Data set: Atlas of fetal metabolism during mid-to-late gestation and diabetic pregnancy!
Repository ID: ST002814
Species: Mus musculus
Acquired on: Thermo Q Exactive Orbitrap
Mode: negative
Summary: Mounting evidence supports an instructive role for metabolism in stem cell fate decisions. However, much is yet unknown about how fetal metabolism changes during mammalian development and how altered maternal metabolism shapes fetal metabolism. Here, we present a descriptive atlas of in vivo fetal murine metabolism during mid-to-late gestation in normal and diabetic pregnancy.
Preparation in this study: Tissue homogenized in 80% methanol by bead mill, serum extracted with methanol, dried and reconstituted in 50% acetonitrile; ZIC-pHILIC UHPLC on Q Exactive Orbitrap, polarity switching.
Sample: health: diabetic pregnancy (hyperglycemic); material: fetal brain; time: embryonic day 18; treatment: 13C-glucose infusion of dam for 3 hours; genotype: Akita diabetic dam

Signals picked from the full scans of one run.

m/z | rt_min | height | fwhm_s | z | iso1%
152.0428 | 7.27 | 1.2e5 | 24 | - | -
314.0182 | 7.27 | 9.9e4 | 33 | - | -
312.0857 | 7.27 | 7.6e4 | 22 | - | -
95.0124 | 7.27 | 7.4e4 | 39 | - | -
254.0334 | 7.27 | 5.6e4 | 30 | - | -
131.0335 | 7.32 | 2.0e5 | 49 | - | -
432.1280 | 7.32 | 1.5e5 | 27 | - | -
392.2004 | 7.32 | 9.2e4 | 18 | - | -
757.1306 | 7.32 | 8.5e4 | 21 | - | -
81.9514 | 7.32 | 7.9e4 | 21 | - | -
438.1485 | 7.32 | 5.0e4 | 18 | - | -
898.3127 | 7.32 | 4.8e4 | 12 | - | -
880.1481 | 7.38 | 2.0e5 | 21 | 1 | 39
761.1892 | 7.38 | 2.0e5 | 18 | - | -
167.9961 | 7.38 | 1.6e5 | 27 | - | -
886.2035 | 7.38 | 1.6e5 | 18 | - | -
88.0358 | 7.38 | 1.3e5 | 18 | - | -
106.9793 | 7.38 | 1.3e5 | 15 | - | -
130.0766 | 7.38 | 1.1e5 | 21 | - | -
353.0953 | 7.38 | 1.0e5 | 18 | - | -
331.1446 | 7.38 | 9.4e4 | 21 | - | -
309.1205 | 7.38 | 9.1e4 | 24 | - | -
767.2434 | 7.38 | 8.6e4 | 18 | - | -
89.0360 | 7.38 | 7.9e4 | 21 | - | -
130.0805 | 7.38 | 7.5e4 | 21 | - | -
874.0933 | 7.38 | 6.7e4 | 21 | - | -
236.0041 | 7.38 | 6.6e4 | 33 | - | -
88.0277 | 7.38 | 6.3e4 | 21 | - | -
341.1493 | 7.38 | 6.0e4 | 27 | - | -
892.2576 | 7.38 | 5.7e4 | 15 | - | -
88.0501 | 7.38 | 5.5e4 | 15 | - | -
104.0330 | 7.38 | 5.5e4 | 21 | - | -
325.1245 | 7.43 | 2.1e5 | 24 | - | -
167.0645 | 7.43 | 2.0e5 | 36 | - | -
337.0884 | 7.43 | 1.5e5 | 21 | - | -
334.0442 | 7.43 | 1.1e5 | 33 | - | -
556.1223 | 7.43 | 9.6e4 | 18 | - | -
182.0650 | 7.43 | 8.9e4 | 39 | - | -
366.0846 | 7.43 | 8.8e4 | 27 | - | -
149.9853 | 7.43 | 8.2e4 | 27 | - | -
130.0133 | 7.43 | 7.3e4 | 33 | - | -
184.0716 | 7.43 | 6.6e4 | 36 | - | -
136.0504 | 7.43 | 6.1e4 | 36 | - | -
222.0611 | 7.43 | 5.7e4 | 33 | - | -
347.0247 | 7.43 | 4.8e4 | 18 | - | -
425.0534 | 7.47 | 2.1e5 | 18 | - | -
228.0805 | 7.47 | 1.7e5 | 24 | - | -
180.0584 | 7.47 | 1.7e5 | 42 | - | -
749.0793 | 7.47 | 1.4e5 | 30 | - | -
248.9776 | 7.47 | 1.3e5 | 24 | - | -
88.0296 | 7.47 | 1.2e5 | 18 | - | -
276.1305 | 7.47 | 1.2e5 | 15 | - | -
96.9760 | 7.47 | 1.0e5 | 315 | - | -
181.0619 | 7.47 | 9.8e4 | 42 | - | -
793.1698 | 7.47 | 9.6e4 | 21 | - | -
596.0840 | 7.47 | 8.7e4 | 21 | - | -
319.0776 | 7.47 | 8.7e4 | 24 | - | -
125.9864 | 7.47 | 7.9e4 | 24 | - | -
270.0648 | 7.47 | 7.3e4 | 24 | - | -
93.9712 | 7.47 | 6.3e4 | 27 | - | -
207.9889 | 7.47 | 5.3e4 | 33 | - | -
751.0744 | 7.47 | 3.9e4 | 18 | - | -
146.0578 | 7.52 | 1.9e5 | 24 | - | -
149.0740 | 7.52 | 1.6e5 | 24 | - | -
550.0670 | 7.52 | 1.2e5 | 21 | - | -
83.0124 | 7.52 | 1.1e5 | 39 | - | -
382.0619 | 7.52 | 1.0e5 | 27 | - | -
91.0297 | 7.52 | 9.6e4 | 45 | - | -
125.0341 | 7.52 | 9.5e4 | 18 | - | -
912.1295 | 7.52 | 8.1e4 | 18 | - | -
292.0583 | 7.52 | 7.5e4 | 21 | - | -
163.9861 | 7.52 | 5.2e4 | 30 | - | -
145.0413 | 7.57 | 2.0e5 | 27 | - | -
145.0546 | 7.57 | 1.9e5 | 18 | - | -
376.1003 | 7.57 | 1.6e5 | 27 | - | -
365.1349 | 7.57 | 1.6e5 | 21 | - | -
522.0863 | 7.57 | 1.5e5 | 18 | - | -
382.5494 | 7.57 | 1.4e5 | 18 | - | -
175.0594 | 7.57 | 1.2e5 | 18 | - | -
766.1074 | 7.57 | 1.1e5 | 15 | - | -
73.5678 | 7.57 | 1.0e5 | 18 | - | -
116.0338 | 7.57 | 8.3e4 | 43 | - | -
145.0843 | 7.57 | 7.9e4 | 21 | - | -
145.0369 | 7.57 | 6.2e4 | 15 | - | -
278.9979 | 7.57 | 6.1e4 | 33 | - | -
150.0775 | 7.57 | 5.0e4 | 15 | - | -
311.0616 | 7.57 | 5.0e4 | 18 | - | -
196.0278 | 7.57 | 4.7e4 | 18 | - | -
374.0524 | 7.57 | 4.3e4 | 21 | - | -
272.9994 | 7.57 | 4.1e4 | 15 | - | -
87.7643 | 7.57 | 4.0e4 | 12 | - | -
145.1064 | 7.63 | 2.1e5 | 27 | - | -
76.9686 | 7.63 | 1.2e5 | 947 | - | -
121.0394 | 7.63 | 1.1e5 | 30 | - | -
182.9887 | 7.63 | 9.1e4 | 45 | - | -
242.0969 | 7.63 | 8.2e4 | 24 | - | -
167.0425 | 7.63 | 8.0e4 | 36 | - | -
201.0199 | 7.63 | 7.2e4 | 21 | - | -
382.1209 | 7.63 | 6.6e4 | 15 | - | -
321.1295 | 7.63 | 4.6e4 | 12 | - | -
276.1097 | 7.63 | 4.6e4 | 12 | - | -
236.0768 | 7.68 | 1.7e5 | 27 | - | -
378.0717 | 7.68 | 1.6e5 | 27 | - | -
471.1039 | 7.68 | 1.4e5 | 18 | - | -
145.0805 | 7.68 | 1.2e5 | 18 | - | -
393.0476 | 7.68 | 1.1e5 | 24 | - | -
266.0877 | 7.68 | 9.2e4 | 24 | - | -
351.2290 | 7.68 | 8.4e4 | 18 | - | -
322.0206 | 7.68 | 7.8e4 | 18 | - | -
341.0504 | 7.68 | 6.7e4 | 21 | - | -
221.0760 | 7.68 | 4.4e4 | 12 | - | -
437.0190 | 7.68 | 4.1e4 | 12 | - | -
417.0941 | 7.73 | 1.7e5 | 21 | - | -
444.1713 | 7.73 | 1.3e5 | 18 | - | -
556.1037 | 7.73 | 8.4e4 | 15 | - | -
238.0196 | 7.73 | 7.4e4 | 33 | - | -
145.0493 | 7.73 | 5.7e4 | 52 | - | -
197.0545 | 7.73 | 5.3e4 | 12 | - | -
302.0987 | 7.73 | 5.2e4 | 18 | - | -
394.0982 | 7.73 | 5.1e4 | 18 | - | -
173.9910 | 7.73 | 4.9e4 | 49 | - | -
401.0562 | 7.78 | 1.7e5 | 33 | - | -
264.1083 | 7.78 | 1.4e5 | 24 | - | -
253.0016 | 7.78 | 1.1e5 | 33 | - | -
182.9712 | 7.78 | 7.6e4 | 70 | - | -
219.0693 | 7.78 | 6.6e4 | 18 | - | -
220.0727 | 7.78 | 4.8e4 | 22 | - | -
321.0454 | 7.78 | 4.4e4 | 24 | - | -
199.1693 | 7.78 | 3.9e4 | 15 | - | -
263.0087 | 7.83 | 1.9e5 | 18 | - | -
482.1075 | 7.83 | 1.9e5 | 18 | 1 | 24
481.0994 | 7.83 | 1.1e5 | 15 | - | -
210.0327 | 7.83 | 1.1e5 | 45 | - | -
285.9297 | 7.83 | 9.6e4 | 18 | - | -
613.1593 | 7.83 | 8.7e4 | 15 | - | -
355.0782 | 7.83 | 8.3e4 | 15 | - | -
328.0577 | 7.83 | 7.4e4 | 24 | - | -
573.1257 | 7.83 | 6.8e4 | 12 | - | -
225.0985 | 7.83 | 5.8e4 | 15 | - | -
380.0825 | 7.83 | 5.4e4 | 15 | - | -
161.0222 | 7.83 | 5.0e4 | 12 | - | -
160.9892 | 7.83 | 4.7e4 | 15 | - | -
238.1271 | 7.83 | 4.1e4 | 77 | - | -
140.0704 | 7.83 | 4.0e4 | 52 | - | -
391.0320 | 7.83 | 3.9e4 | 21 | - | -
190.9479 | 7.83 | 2.8e4 | 15 | - | -
521.1308 | 7.88 | 2.0e5 | 15 | 1 | 38
339.0627 | 7.88 | 1.6e5 | 21 | - | -
324.0839 | 7.88 | 1.4e5 | 15 | - | -
599.1631 | 7.88 | 1.3e5 | 15 | - | -
306.1366 | 7.88 | 1.3e5 | 21 | - | -
306.2172 | 7.88 | 1.2e5 | 27 | - | -
278.0334 | 7.88 | 9.7e4 | 39 | - | -
272.0884 | 7.88 | 9.5e4 | 18 | - | -
105.0647 | 7.88 | 9.4e4 | 24 | - | -
305.9302 | 7.88 | 7.7e4 | 24 | - | -
614.1562 | 7.88 | 7.3e4 | 18 | - | -
478.0860 | 7.88 | 6.6e4 | 12 | - | -
579.1469 | 7.88 | 6.3e4 | 15 | - | -
358.0903 | 7.88 | 4.3e4 | 15 | - | -
76.5191 | 7.88 | 4.1e4 | 15 | - | -
71.5150 | 7.88 | 3.7e4 | 21 | - | -
302.0545 | 7.88 | 3.6e4 | 37 | - | -
163.0239 | 7.88 | 3.4e4 | 30 | - | -
308.0978 | 7.88 | 3.2e4 | 43 | - | -
306.1492 | 7.88 | 3.0e4 | 18 | - | -
95.0036 | 7.88 | 2.7e4 | 68 | - | -
340.0783 | 7.93 | 1.4e5 | 15 | - | -
306.0213 | 7.93 | 1.1e5 | 18 | - | -
285.9347 | 7.93 | 1.1e5 | 9 | - | -
286.1138 | 7.93 | 1.1e5 | 21 | - | -
99.0437 | 7.93 | 1.1e5 | 21 | - | -
286.0104 | 7.93 | 1.0e5 | 15 | - | -
286.0431 | 7.93 | 1.0e5 | 15 | - | -
306.2222 | 7.93 | 9.5e4 | 18 | - | -
146.0897 | 7.93 | 9.4e4 | 27 | - | -
320.0613 | 7.93 | 9.2e4 | 15 | - | -
96.9780 | 7.93 | 9.0e4 | 21 | - | -
148.0047 | 7.93 | 7.4e4 | 18 | - | -
148.1004 | 7.93 | 6.6e4 | 24 | - | -
328.1272 | 7.93 | 6.6e4 | 15 | - | -
271.0600 | 7.93 | 6.4e4 | 18 | - | -
204.0505 | 7.93 | 6.2e4 | 15 | - | -
429.1032 | 7.93 | 5.2e4 | 12 | - | -
102.0819 | 7.93 | 5.1e4 | 21 | - | -
501.1144 | 7.93 | 5.0e4 | 12 | - | -
102.0436 | 7.93 | 4.9e4 | 18 | - | -
250.0926 | 7.93 | 4.6e4 | 24 | - | -
193.0255 | 7.93 | 4.2e4 | 24 | - | -
191.0884 | 7.93 | 3.9e4 | 21 | - | -
290.0619 | 7.93 | 3.9e4 | 18 | - | -
191.0473 | 7.93 | 3.5e4 | 12 | - | -
148.0317 | 7.98 | 1.9e5 | 18 | - | -
96.9935 | 7.98 | 1.6e5 | 24 | - | -
244.1610 | 7.98 | 1.6e5 | 15 | - | -
147.0952 | 7.98 | 1.4e5 | 15 | - | -
96.9573 | 7.98 | 1.4e5 | 12 | - | -
148.0988 | 7.98 | 1.4e5 | 21 | - | -
183.0283 | 7.98 | 1.4e5 | 88 | - | -
475.1452 | 7.98 | 1.3e5 | 18 | - | -
214.1304 | 7.98 | 1.1e5 | 18 | - | -
361.1012 | 7.98 | 1.1e5 | 15 | - | -
146.0524 | 7.98 | 9.4e4 | 15 | - | -
293.0986 | 7.98 | 8.7e4 | 33 | - | -
147.0001 | 7.98 | 8.5e4 | 21 | - | -
96.9648 | 7.98 | 7.0e4 | 12 | - | -
544.1657 | 7.98 | 5.1e4 | 12 | - | -
169.0299 | 7.98 | 5.1e4 | 24 | - | -
136.0319 | 7.98 | 5.0e4 | 24 | - | -
313.1279 | 7.98 | 5.0e4 | 15 | - | -
180.9511 | 7.98 | 4.6e4 | 30 | - | -
72.0077 | 7.98 | 3.6e4 | 15 | - | -
84.0441 | 7.98 | 3.6e4 | 24 | - | -
215.0452 | 7.98 | 3.4e4 | 15 | - | -
280.0351 | 8.03 | 2.1e5 | 18 | - | -
95.9604 | 8.03 | 1.7e5 | 15 | - | -
365.1237 | 8.03 | 1.7e5 | 15 | - | -
228.0634 | 8.03 | 1.6e5 | 18 | - | -
168.0269 | 8.03 | 1.3e5 | 27 | - | -
154.0259 | 8.03 | 1.2e5 | 21 | - | -
98.9724 | 8.03 | 1.1e5 | 21 | - | -
247.0929 | 8.03 | 7.9e4 | 21 | - | -
226.0477 | 8.03 | 7.2e4 | 24 | - | -
258.0379 | 8.03 | 6.8e4 | 12 | - | -
454.1256 | 8.03 | 6.1e4 | 15 | - | -
245.0556 | 8.03 | 5.8e4 | 18 | - | -
548.1892 | 8.03 | 5.3e4 | 12 | - | -
242.0790 | 8.03 | 4.8e4 | 12 | - | -
170.0330 | 8.03 | 4.2e4 | 18 | - | -
308.0622 | 8.03 | 3.7e4 | 18 | - | -
174.0519 | 8.08 | 2.1e5 | 18 | - | -
146.0228 | 8.08 | 1.8e5 | 15 | - | -
174.0229 | 8.08 | 1.7e5 | 18 | - | -
244.1005 | 8.08 | 1.7e5 | 21 | - | -
96.9787 | 8.08 | 1.6e5 | 12 | - | -
244.1584 | 8.08 | 1.5e5 | 24 | - | -
244.0454 | 8.08 | 1.3e5 | 21 | - | -
294.0507 | 8.08 | 1.2e5 | 15 | - | -
182.9910 | 8.08 | 1.1e5 | 43 | - | -
244.0200 | 8.08 | 1.0e5 | 15 | - | -
244.0132 | 8.08 | 6.9e4 | 21 | - | -
476.1637 | 8.08 | 5.8e4 | 15 | - | -
296.0816 | 8.08 | 3.4e4 | 18 | - | -
695.2425 | 8.08 | 3.0e4 | 12 | - | -
94.9893 | 8.08 | 2.7e4 | 40 | - | -
166.0282 | 8.13 | 2.1e5 | 21 | - | -
135.0388 | 8.13 | 1.2e5 | 12 | - | -
71.0123 | 8.13 | 1.0e5 | 28 | - | -
397.1288 | 8.13 | 9.6e4 | 21 | - | -
343.0901 | 8.13 | 8.0e4 | 18 | - | -
299.0547 | 8.13 | 7.5e4 | 12 | - | -
132.0700 | 8.13 | 6.5e4 | 25 | - | -
357.1537 | 8.13 | 6.4e4 | 16 | - | -
382.0996 | 8.13 | 6.2e4 | 15 | - | -
162.9567 | 8.13 | 5.9e4 | 461 | - | -
283.0976 | 8.13 | 5.7e4 | 24 | - | -
267.0719 | 8.13 | 5.6e4 | 27 | - | -
185.0269 | 8.13 | 4.5e4 | 43 | - | -
148.0428 | 8.13 | 4.3e4 | 27 | - | -
184.9874 | 8.13 | 4.0e4 | 52 | - | -
572.1609 | 8.13 | 4.0e4 | 12 | - | -
171.1018 | 8.13 | 3.9e4 | 39 | - | -
89.0424 | 8.13 | 3.2e4 | 15 | - | -
334.1248 | 8.18 | 1.8e5 | 21 | - | -
182.8977 | 8.18 | 1.2e5 | 138 | - | -
178.0533 | 8.18 | 1.1e5 | 24 | - | -
132.0119 | 8.18 | 7.9e4 | 15 | - | -
482.1203 | 8.18 | 7.7e4 | 12 | - | -
490.1430 | 8.18 | 6.2e4 | 24 | - | -
116.0452 | 8.18 | 5.8e4 | 18 | - | -
343.0753 | 8.18 | 5.2e4 | 13 | - | -
217.0822 | 8.18 | 4.2e4 | 21 | - | -
184.8933 | 8.18 | 4.0e4 | 102 | - | -
664.1891 | 8.18 | 4.0e4 | 13 | - | -
184.9328 | 8.18 | 3.9e4 | 61 | - | -
86.0233 | 8.18 | 2.3e4 | 19 | - | -
196.0214 | 8.23 | 1.4e5 | 22 | - | -
174.0584 | 8.23 | 1.3e5 | 21 | - | -
315.0953 | 8.23 | 1.1e5 | 19 | - | -
371.0699 | 8.23 | 9.8e4 | 13 | - | -
131.9886 | 8.23 | 8.5e4 | 22 | - | -
182.9544 | 8.23 | 8.3e4 | 55 | - | -
132.0236 | 8.23 | 5.7e4 | 19 | - | -
105.0543 | 8.23 | 2.7e4 | 56 | - | -
143.0700 | 8.23 | 2.2e4 | 56 | - | -
293.1755 | 8.23 | 2.0e4 | 41 | - | -
135.0389 | 8.29 | 2.0e5 | 15 | 1 | 12
174.0249 | 8.29 | 1.3e5 | 24 | - | -
662.1470 | 8.29 | 1.2e5 | 15 | - | -
341.1081 | 8.29 | 7.3e4 | 31 | - | -
329.0596 | 8.29 | 5.0e4 | 16 | - | -
191.0874 | 8.29 | 4.3e4 | 34 | - | -
304.0780 | 8.29 | 3.7e4 | 19 | - | -
386.0633 | 8.29 | 2.1e4 | 12 | - | -
549.0992 | 8.33 | 1.4e5 | 18 | - | -
620.1364 | 8.33 | 9.0e4 | 15 | - | -
558.0629 | 8.33 | 8.6e4 | 22 | - | -
354.0715 | 8.33 | 8.0e4 | 18 | - | -
318.0589 | 8.33 | 6.4e4 | 15 | - | -
171.0653 | 8.33 | 6.2e4 | 22 | - | -
171.0290 | 8.33 | 6.0e4 | 15 | - | -
670.1649 | 8.33 | 5.8e4 | 18 | - | -
191.0484 | 8.33 | 5.1e4 | 9 | - | -
634.1522 | 8.33 | 5.0e4 | 12 | - | -
368.0356 | 8.33 | 4.9e4 | 12 | - | -
154.0110 | 8.33 | 4.7e4 | 15 | - | -
296.0203 | 8.33 | 3.3e4 | 12 | - | -
243.0977 | 8.33 | 3.1e4 | 12 | - | -
346.0302 | 8.39 | 1.9e5 | 15 | - | -
659.1125 | 8.39 | 1.3e5 | 12 | - | -
182.9371 | 8.39 | 1.1e5 | 68 | - | -
307.0535 | 8.39 | 7.7e4 | 15 | - | -
468.1282 | 8.39 | 7.0e4 | 18 | - | -
478.0891 | 8.39 | 5.8e4 | 18 | - | -
162.0219 | 8.39 | 5.7e4 | 18 | - | -
206.0118 | 8.39 | 5.4e4 | 18 | - | -
571.0807 | 8.39 | 5.0e4 | 15 | - | -
162.0395 | 8.39 | 4.9e4 | 25 | - | -
274.1041 | 8.39 | 4.0e4 | 18 | - | -
94.9915 | 8.39 | 3.7e4 | 85 | - | -
149.0330 | 8.39 | 3.5e4 | 56 | - | -
474.1475 | 8.39 | 3.0e4 | 12 | - | -
268.0855 | 8.39 | 2.4e4 | 15 | - | -
94.9695 | 8.39 | 2.4e4 | 34 | - | -
530.1043 | 8.39 | 2.4e4 | 12 | - | -
429.0569 | 8.44 | 1.7e5 | 18 | - | -
192.9872 | 8.44 | 9.2e4 | 15 | - | -
248.9831 | 8.44 | 8.9e4 | 22 | - | -
194.0114 | 8.44 | 4.6e4 | 18 | - | -
409.0422 | 8.44 | 4.5e4 | 18 | - | -
225.0261 | 8.44 | 2.9e4 | 16 | - | -
128.9791 | 8.44 | 2.4e4 | 31 | - | -
218.0299 | 8.44 | 2.2e4 | 12 | - | -
129.0332 | 8.44 | 2.2e4 | 25 | - | -
152.9793 | 8.44 | 1.7e4 | 16 | - | -
598.0346 | 8.49 | 1.2e5 | 16 | - | -
130.0213 | 8.49 | 1.1e5 | 47 | 1 | 13
224.0226 | 8.49 | 1.1e5 | 18 | - | -
182.9349 | 8.49 | 1.1e5 | 19 | - | -
495.0410 | 8.49 | 1.1e5 | 13 | - | -
193.0227 | 8.49 | 6.4e4 | 37 | - | -
203.0663 | 8.49 | 6.1e4 | 25 | - | -
190.9900 | 8.49 | 5.8e4 | 25 | - | -
147.0085 | 8.49 | 5.8e4 | 34 | - | -
427.0525 | 8.49 | 5.4e4 | 19 | - | -
191.0460 | 8.49 | 4.6e4 | 16 | - | -
914.1275 | 8.49 | 4.5e4 | 13 | - | -
191.0098 | 8.49 | 4.4e4 | 25 | - | -
191.0905 | 8.49 | 4.2e4 | 31 | - | -
147.0772 | 8.49 | 4.1e4 | 31 | - | -
337.0408 | 8.49 | 3.4e4 | 25 | - | -
382.9949 | 8.49 | 3.3e4 | 19 | - | -
134.9598 | 8.49 | 3.0e4 | 50 | - | -
355.0513 | 8.49 | 2.8e4 | 16 | - | -
129.0018 | 8.49 | 2.6e4 | 16 | - | -
208.9961 | 8.49 | 2.5e4 | 16 | - | -
94.9687 | 8.49 | 2.4e4 | 31 | - | -
372.9701 | 8.49 | 2.3e4 | 25 | - | -
425.0374 | 8.49 | 2.2e4 | 19 | - | -
209.0612 | 8.49 | 2.2e4 | 16 | - | -
208.9496 | 8.49 | 2.1e4 | 19 | - | -
515.0542 | 8.54 | 1.1e5 | 16 | - | -
362.0310 | 8.54 | 1.1e5 | 19 | - | -
182.9881 | 8.54 | 9.8e4 | 19 | - | -
150.9931 | 8.54 | 9.1e4 | 22 | - | -
533.0650 | 8.54 | 8.7e4 | 16 | - | -
229.0822 | 8.54 | 8.6e4 | 28 | - | -
232.0097 | 8.54 | 6.2e4 | 16 | - | -
147.0098 | 8.54 | 5.8e4 | 22 | - | -
426.0455 | 8.54 | 5.1e4 | 22 | - | -
344.0381 | 8.54 | 4.7e4 | 13 | - | -
390.9807 | 8.54 | 4.3e4 | 25 | - | -
166.0134 | 8.54 | 4.3e4 | 22 | - | -
817.1093 | 8.54 | 4.1e4 | 13 | - | -
144.0051 | 8.54 | 3.9e4 | 22 | - | -
294.9928 | 8.54 | 3.6e4 | 22 | - | -
111.0186 | 8.54 | 2.8e4 | 56 | - | -
616.1483 | 8.54 | 2.7e4 | 16 | - | -
182.9459 | 8.54 | 2.4e4 | 22 | - | -
182.9800 | 8.54 | 2.1e4 | 19 | - | -
317.1097 | 8.54 | 1.9e4 | 16 | - | -
249.1490 | 8.54 | 1.8e4 | 37 | - | -
316.0336 | 8.60 | 2.0e5 | 19 | - | -
298.0232 | 8.60 | 2.0e5 | 44 | - | -
303.0347 | 8.60 | 1.9e5 | 19 | 2 | 49
612.0927 | 8.60 | 1.9e5 | 16 | 1 | 21
448.0033 | 8.60 | 1.8e5 | 19 | - | -
637.0568 | 8.60 | 1.6e5 | 16 | - | -
258.0379 | 8.60 | 1.5e5 | 22 | - | -
853.0504 | 8.60 | 1.4e5 | 13 | - | -
628.0555 | 8.60 | 1.3e5 | 16 | - | -
192.0170 | 8.60 | 1.3e5 | 16 | - | -
503.9984 | 8.60 | 9.4e4 | 19 | - | -
290.9672 | 8.60 | 8.4e4 | 22 | - | -
319.0427 | 8.60 | 6.6e4 | 16 | - | -
447.9900 | 8.60 | 6.5e4 | 22 | - | -
212.5064 | 8.60 | 6.1e4 | 22 | - | -
425.7857 | 8.60 | 6.0e4 | 25 | - | -
172.9569 | 8.60 | 5.9e4 | 40 | - | -
364.0269 | 8.60 | 5.6e4 | 13 | - | -
